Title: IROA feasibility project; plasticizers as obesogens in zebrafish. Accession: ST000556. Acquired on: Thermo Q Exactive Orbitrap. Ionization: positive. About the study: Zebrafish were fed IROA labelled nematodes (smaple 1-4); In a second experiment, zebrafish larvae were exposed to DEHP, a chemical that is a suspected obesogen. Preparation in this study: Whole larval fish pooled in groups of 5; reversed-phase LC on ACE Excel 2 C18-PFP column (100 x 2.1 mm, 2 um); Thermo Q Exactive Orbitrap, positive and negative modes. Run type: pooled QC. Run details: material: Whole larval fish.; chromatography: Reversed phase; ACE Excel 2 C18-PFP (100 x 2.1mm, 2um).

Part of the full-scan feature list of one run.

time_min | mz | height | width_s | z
15.39 | 88.076 | 1.1e5 | 9 | -
15.40 | 84.058 | 4.3e4 | 3 | -
15.40 | 434.464 | 3.5e4 | 11 | -
15.42 | 119.086 | 2.2e5 | 3 | 1
15.44 | 217.159 | 4.7e4 | 3 | -
15.45 | 221.153 | 1.9e5 | 3 | 1
15.45 | 355.281 | 3.7e4 | 4 | 1
15.45 | 90.977 | 1.2e5 | 276 | -
15.45 | 90.526 | 1.1e5 | 7 | -
15.45 | 85.076 | 7.8e4 | 1 | -
15.45 | 350.325 | 7.6e4 | 3 | 1
15.45 | 228.231 | 5.0e4 | 4 | 1
15.45 | 81.520 | 3.6e4 | 7 | -
15.46 | 84.058 | 3.8e4 | 3 | -
15.48 | 434.467 | 3.9e4 | 4 | 1
15.48 | 85.076 | 9.3e4 | 1 | -
15.49 | 279.158 | 1.2e5 | 4 | 1
15.49 | 167.034 | 4.2e4 | 3 | -
15.49 | 251.047 | 7.3e4 | 2 | 1
15.50 | 429.261 | 7.7e4 | 3 | 1
15.50 | 407.278 | 7.1e4 | 3 | 1
15.50 | 684.203 | 3.6e4 | 42 | -
15.52 | 84.058 | 4.2e4 | 4 | -
15.52 | 85.076 | 8.9e4 | 2 | -
15.53 | 123.079 | 3.6e4 | 1 | -
15.53 | 90.976 | 1.1e5 | 3 | -
15.54 | 90.526 | 9.8e4 | 1 | -
15.55 | 84.058 | 3.5e4 | 1 | -
15.55 | 88.076 | 1.1e5 | 3 | -
15.57 | 85.076 | 1.0e5 | 1 | -
15.57 | 90.526 | 9.6e4 | 1 | -
15.57 | 97.076 | 7.5e4 | 32 | -
15.58 | 135.080 | 7.1e4 | 3 | -
15.58 | 289.273 | 3.7e4 | 3 | -
15.58 | 119.086 | 3.9e4 | 3 | -
15.58 | 311.255 | 3.8e4 | 4 | -
15.59 | 81.521 | 4.0e4 | 7 | -
15.59 | 90.526 | 9.6e4 | 2 | -
15.59 | 286.309 | 5.0e4 | 6 | 1
15.61 | 371.315 | 5.6e4 | 9 | -
15.61 | 85.076 | 1.4e5 | 1 | -
15.62 | 311.294 | 1.0e5 | 3 | 1
15.62 | 434.468 | 4.0e4 | 4 | -
15.62 | 333.276 | 3.5e4 | 3 | -
15.62 | 925.270 | 4.3e4 | 19 | -
15.63 | 81.045 | 1.2e5 | 1 | -
15.63 | 85.076 | 1.1e5 | 1 | -
15.63 | 90.526 | 1.0e5 | 2 | -
15.63 | 90.976 | 1.2e5 | 7 | -
15.65 | 84.058 | 4.2e4 | 5 | -
15.65 | 924.271 | 5.0e4 | 21 | -
15.67 | 90.526 | 8.9e4 | 3 | -
15.67 | 122.071 | 4.5e4 | 27 | -
15.68 | 559.132 | 3.1e5 | 3 | 1
15.68 | 223.063 | 1.8e5 | 3 | -
15.68 | 519.136 | 1.6e5 | 3 | 1
15.68 | 85.076 | 9.0e4 | 1 | -
15.68 | 537.148 | 8.8e4 | 3 | 1
15.68 | 190.071 | 6.5e4 | 3 | -
15.68 | 167.055 | 5.6e4 | 3 | -
15.68 | 568.188 | 5.2e4 | 2 | 1
15.68 | 149.044 | 4.3e4 | 3 | -
15.68 | 297.080 | 4.9e4 | 3 | -
15.69 | 84.058 | 4.3e4 | 2 | -
15.71 | 88.076 | 1.2e5 | 9 | -
15.71 | 926.272 | 3.6e4 | 20 | -
15.72 | 85.076 | 6.9e4 | 1 | -
15.72 | 148.087 | 3.9e4 | 34 | -
15.73 | 84.057 | 7.5e4 | 3 | -
15.73 | 71.085 | 8.2e4 | 2 | -
15.74 | 90.526 | 1.2e5 | 1 | -
15.74 | 83.080 | 4.5e4 | 5 | -
15.74 | 85.101 | 3.7e4 | 1 | -
15.74 | 90.507 | 3.5e4 | 5 | -
15.74 | 71.061 | 5.6e4 | 77 | -
15.74 | 121.051 | 3.9e4 | 28 | -
15.75 | 235.205 | 6.2e4 | 3 | -
15.75 | 84.058 | 5.6e4 | 3 | -
15.75 | 71.085 | 1.6e5 | 1 | -
15.75 | 81.045 | 1.3e5 | 1 | -
15.75 | 389.266 | 3.7e4 | 6 | -
15.76 | 256.299 | 1.7e5 | 9 | 1
15.76 | 113.071 | 4.8e4 | 1 | -
15.76 | 82.945 | 3.9e4 | 87 | -
15.76 | 111.066 | 5.7e4 | 21 | -
15.77 | 219.175 | 8.3e4 | 3 | -
15.77 | 85.101 | 6.1e4 | 4 | -
15.77 | 135.066 | 4.6e4 | 13 | -
15.77 | 304.298 | 9.1e4 | 5 | -
15.77 | 393.199 | 6.6e4 | 49 | -
15.77 | 85.076 | 4.7e4 | 1 | -
15.77 | 83.040 | 4.6e4 | 7 | -
15.78 | 71.085 | 1.6e5 | 2 | -
15.78 | 437.231 | 1.5e5 | 114 | -
15.78 | 90.526 | 1.3e5 | 3 | -
15.79 | 325.308 | 4.0e4 | 13 | -
15.79 | 393.330 | 3.9e4 | 4 | -
15.79 | 90.507 | 4.0e4 | 2 | -
15.79 | 97.076 | 8.7e4 | 18 | -
15.79 | 104.107 | 5.4e4 | 34 | -
